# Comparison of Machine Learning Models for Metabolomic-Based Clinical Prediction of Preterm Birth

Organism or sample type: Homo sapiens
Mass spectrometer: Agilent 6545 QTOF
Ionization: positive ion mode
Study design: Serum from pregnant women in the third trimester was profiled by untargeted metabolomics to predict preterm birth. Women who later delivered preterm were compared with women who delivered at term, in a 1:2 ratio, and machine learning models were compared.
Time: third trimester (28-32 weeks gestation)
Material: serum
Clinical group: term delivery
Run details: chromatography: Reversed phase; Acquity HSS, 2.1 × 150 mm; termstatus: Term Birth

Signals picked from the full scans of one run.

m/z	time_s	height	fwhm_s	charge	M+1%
229.104	256	8.9e3	6	-	-
203.139	256	2.1e4	3	1	8
289.161	257	4.5e4	6	1	9
245.135	257	1.3e4	3	1	8
223.144	257	7.5e3	3	1	13
191.067	258	1.2e4	4	1	8
363.198	259	2.1e4	3	1	11
596.340	259	1.7e4	4	1	26
237.109	259	1.5e4	7	1	11
437.235	259	3.6e4	3	1	12
175.034	259	6.2e3	7	1	6
211.094	260	8.7e3	4	1	9
251.125	261	2.0e4	3	1	11
860.488	261	1.5e4	10	1	37
733.330	261	1.1e4	3	2	70
156.081	261	8.0e3	4	-	-
154.086	262	1.0e4	3	1	8
196.094	262	6.2e3	4	-	-
213.110	263	1.1e4	3	-	-
303.140	263	6.4e3	7	1	11
499.288	264	6.9e4	10	1	21
402.235	265	7.2e3	4	1	17
707.409	267	9.3e3	6	1	36
275.136	267	9.2e3	3	1	10
191.067	267	5.6e3	4	-	-
481.261	268	2.6e4	3	1	14
193.083	268	1.5e4	4	1	8
513.303	268	5.7e3	13	-	-
245.136	269	2.3e5	3	1	8
407.224	269	1.3e4	3	1	13
240.180	269	5.9e3	3	1	10
333.187	270	3.6e4	5	1	10
197.078	270	1.8e4	3	1	7
818.476	271	5.6e3	8	1	38
259.151	272	4.2e4	10	1	8
199.094	272	2.5e4	7	1	7
279.170	272	2.0e4	5	-	-
235.094	274	1.0e4	7	1	10
210.110	274	1.7e4	3	-	-
610.357	275	9.8e4	4	1	27
239.125	276	8.5e3	5	1	11
525.287	276	1.7e4	3	1	16
177.100	278	3.7e5	4	1	6
155.118	278	2.1e4	3	1	8
193.083	278	7.1e3	4	1	8
249.109	278	1.2e4	6	1	11
451.250	279	8.1e3	3	1	18
221.078	279	6.7e3	4	1	9
195.099	280	7.5e3	4	-	-
377.213	281	2.6e4	5	1	12
721.425	282	4.5e4	12	1	32
283.151	282	1.2e4	5	-	-
418.162	283	3.0e4	3	1	13
269.099	283	2.7e4	3	1	9
229.106	283	7.1e3	3	1	12
313.154	283	3.1e5	3	1	17
120.080	283	1.1e4	3	1	7
569.313	283	1.0e4	3	1	19
238.100	284	9.9e5	3	1	13
256.110	284	8.5e5	4	1	14
166.042	284	8.7e3	3	-	-
219.098	284	7.4e3	3	1	10
303.177	285	2.3e4	8	1	10
832.493	286	2.5e4	11	1	38
383.129	286	6.8e3	4	1	13
139.075	289	6.8e3	3	1	10
269.135	289	6.2e3	5	-	-
475.324	290	6.4e3	3	1	22
421.240	290	1.7e4	5	1	14
181.084	290	9.5e3	7	-	-
249.109	290	5.8e3	3	1	10
241.104	291	4.7e4	3	1	7
194.115	291	4.2e4	7	1	6
943.561	292	1.2e4	13	1	45
225.073	292	2.0e4	5	1	7
116.107	292	9.2e3	3	1	7
258.125	293	1.4e4	3	1	11
253.104	294	1.5e4	3	1	9
153.055	294	1.7e4	3	1	7
225.109	294	9.2e3	7	-	-
347.203	295	3.0e4	7	1	11
243.120	296	1.3e4	9	1	8
205.084	298	1.0e4	3	1	9
191.067	298	9.3e3	4	1	11
465.265	299	1.1e4	5	1	16
271.114	301	1.2e4	3	1	10
193.083	303	2.0e4	4	1	7
205.083	303	1.2e4	4	1	8
391.229	305	2.6e4	7	1	12
271.151	305	2.5e4	5	1	9
241.104	305	1.4e4	3	1	8
509.292	306	6.9e3	5	1	20
273.167	306	3.6e5	7	1	9
128.107	306	1.5e5	6	1	5
239.089	306	6.7e3	6	1	12
189.088	307	6.4e3	3	1	10
269.099	311	7.3e3	3	1	10
142.123	312	1.2e5	3	1	5
435.255	313	1.9e4	6	-	-
271.114	314	4.4e4	3	1	7
207.099	314	2.4e4	3	1	8
251.125	314	5.5e3	8	-	-
317.192	315	9.2e3	8	-	-
229.141	315	5.7e5	10	1	9
239.089	315	1.7e5	3	1	8
217.106	315	5.9e3	3	1	10
297.130	318	3.5e4	4	1	8
242.131	319	2.3e5	3	1	11
168.058	319	5.5e4	3	1	7
479.281	319	1.2e4	7	-	-
267.156	320	8.1e3	3	1	12
207.099	321	1.4e4	4	1	9
227.125	322	8.9e3	5	1	9
245.115	322	6.7e3	4	1	13
285.131	322	5.7e3	5	1	13
325.125	322	2.5e4	3	1	10
361.219	322	1.6e4	9	1	12
218.211	323	6.5e3	3	1	15
193.083	325	1.3e4	12	-	-
219.099	325	5.7e3	3	1	12
523.307	326	8.2e3	7	-	-
185.115	327	3.0e5	3	1	6
223.169	328	1.6e4	3	1	10
405.245	330	2.0e4	8	1	14
273.169	330	6.1e3	3	1	13
313.162	331	6.8e4	3	1	9
211.094	331	7.5e3	4	1	9
255.120	332	1.1e5	3	1	7
271.151	333	9.1e3	9	-	-
154.122	333	1.5e4	3	1	7
269.135	335	1.9e4	3	1	8
257.136	335	2.2e5	6	1	8
241.068	335	5.7e3	3	1	10
311.146	336	1.4e4	14	1	12
449.271	337	1.7e4	8	1	16
195.099	339	1.5e4	4	1	9
253.104	341	7.5e3	3	1	12
251.137	341	6.5e3	3	1	14
220.131	342	2.5e4	3	1	9
493.297	342	1.4e4	7	1	16
229.141	343	1.8e5	3	1	7
179.104	343	6.3e3	4	1	9
333.143	344	1.4e4	3	1	14
285.167	346	5.4e4	3	1	9
255.120	346	2.8e4	5	1	7
205.060	347	1.0e5	3	1	4
331.208	347	3.9e4	6	1	10
183.078	347	1.3e4	3	1	7
537.323	348	9.6e3	7	1	20
228.120	350	6.7e3	3	-	-
210.102	351	6.1e4	3	2	17
213.110	351	2.4e4	4	1	6
305.161	351	2.2e4	2	2	26
275.079	351	1.8e4	4	1	8
173.117	351	1.2e4	3	1	7
131.001	351	1.1e4	4	-	-
465.199	351	7.7e3	2	1	15
135.554	351	1.2e4	5	-	-
239.088	352	6.9e3	10	-	-
581.349	352	6.5e3	7	1	20
375.234	353	5.7e3	8	1	16
130.123	354	1.7e4	3	1	7
311.154	355	9.8e3	3	1	16
171.149	355	6.8e4	3	1	7
193.131	355	3.4e4	3	1	7
156.138	355	9.6e3	3	1	9
273.166	356	9.8e3	3	1	10
199.130	357	2.6e4	4	-	-
233.078	357	9.9e4	3	1	7
419.260	358	9.9e3	8	1	16
325.170	360	3.3e4	3	1	14
333.143	360	1.1e4	3	1	16
295.190	363	1.5e4	3	1	13
463.286	363	1.2e4	9	-	-
213.110	364	5.6e4	3	1	6
203.104	364	3.3e4	4	1	9
199.131	364	1.9e5	3	1	6
309.130	365	3.1e4	3	1	9
207.099	365	9.3e3	4	1	8
269.136	366	1.5e5	4	1	8
229.143	366	1.5e4	3	1	10
315.156	367	7.3e3	4	1	15
507.313	368	1.2e4	8	-	-
270.089	368	1.2e4	3	1	12
225.109	369	1.4e4	3	1	7
213.110	370	9.5e4	4	1	5
285.094	371	2.0e4	3	1	9
551.339	372	1.0e4	8	1	20
303.119	372	6.8e3	3	1	13
595.365	375	8.1e3	8	-	-
221.114	376	7.3e3	4	1	10
197.078	377	6.3e3	3	1	9
341.156	380	6.0e3	3	1	14
252.156	383	7.3e3	3	1	13
337.161	386	1.6e4	3	1	11
315.177	387	4.8e4	5	1	11
180.102	387	1.8e4	3	1	8
369.151	387	1.4e4	4	1	12
191.104	389	2.9e4	14	1	7
340.208	389	5.7e3	3	1	15
